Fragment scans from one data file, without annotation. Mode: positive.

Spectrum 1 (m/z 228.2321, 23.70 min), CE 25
strong (>30%): 60.0435 119.9746
medium (5-30%): 57.0690 71.0847 114.9709 118.9667 142.9907 163.9399 163.9646 181.9506 228.2322
weak (<5%): 84.9589 85.1004 91.9548 101.9639 141.9828 145.9540 163.0022

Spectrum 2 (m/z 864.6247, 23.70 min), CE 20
strong (>30%): 89.0551 133.0816 177.1080
medium (5-30%): 87.0395 131.0660 175.0924 221.1345 265.1609 679.4095 864.6249
weak (<5%): 117.0866 219.1188 283.1716 309.1874 327.1984 353.2139 397.2405 604.5367

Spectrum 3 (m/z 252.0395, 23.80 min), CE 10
strong (>30%): 122.0578 229.0360 252.0392
medium (5-30%): 80.9478 184.8892 207.0540 230.0702
weak (<5%): 57.0885 120.0068 159.8232 163.0844 168.2038 181.8669 210.9052 210.9927 211.0099 229.0041 249.9570

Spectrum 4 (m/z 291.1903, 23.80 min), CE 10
strong (>30%): 291.1906

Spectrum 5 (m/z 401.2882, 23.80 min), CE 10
strong (>30%): 401.2882
weak (<5%): 60.0306 61.9114 67.9903 77.8940 80.9478 127.9141 133.9501 135.0774 152.2009 162.0246 207.2506 280.2309 333.8195 359.8359 359.9305 378.7740 378.8251

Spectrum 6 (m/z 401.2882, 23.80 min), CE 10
strong (>30%): 401.2882
weak (<5%): 61.9580 78.0721 137.8490 178.2283 253.1756 276.7772 291.3149 349.3286 360.2067 360.8129 378.8218

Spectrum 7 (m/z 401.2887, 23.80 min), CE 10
strong (>30%): 401.2878
medium (5-30%): 359.8361 378.8233
weak (<5%): 82.0649 94.0037 118.0000 167.8720 237.7349 294.0650 301.1670 332.8191 333.8191 360.7631 360.8117 377.7708 377.8506 378.8536 389.7593

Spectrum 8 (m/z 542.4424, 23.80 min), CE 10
strong (>30%): 542.4426
medium (5-30%): 70.0917 101.0636 201.2141 238.8784 301.9011 351.7564 364.3858 374.3000 400.0704 456.2172
weak (<5%): 480.5018

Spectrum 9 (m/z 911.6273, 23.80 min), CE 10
strong (>30%): 911.6278
weak (<5%): 283.0148 650.5161 651.5281

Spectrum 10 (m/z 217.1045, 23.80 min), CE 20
strong (>30%): 217.1047

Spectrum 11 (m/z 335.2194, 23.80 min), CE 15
strong (>30%): 270.8692 288.8799 335.2193
medium (5-30%): 252.8584 268.0013 269.8716 271.8669 288.9685 289.8772 293.8855 294.8830 306.9790 311.8958
weak (<5%): 80.9478 207.0161 253.8573 287.8818 312.8949

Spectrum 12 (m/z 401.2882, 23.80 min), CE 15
strong (>30%): 401.2880
medium (5-30%): 178.2265 232.9291 300.1657 301.1677 360.2061
weak (<5%): 57.9292 67.9047 80.9480 82.9448 201.0780 210.7930 220.9345 233.1404 289.1211 296.8173 314.2965 357.1394

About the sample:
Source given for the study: Homo sapiens
Dataset: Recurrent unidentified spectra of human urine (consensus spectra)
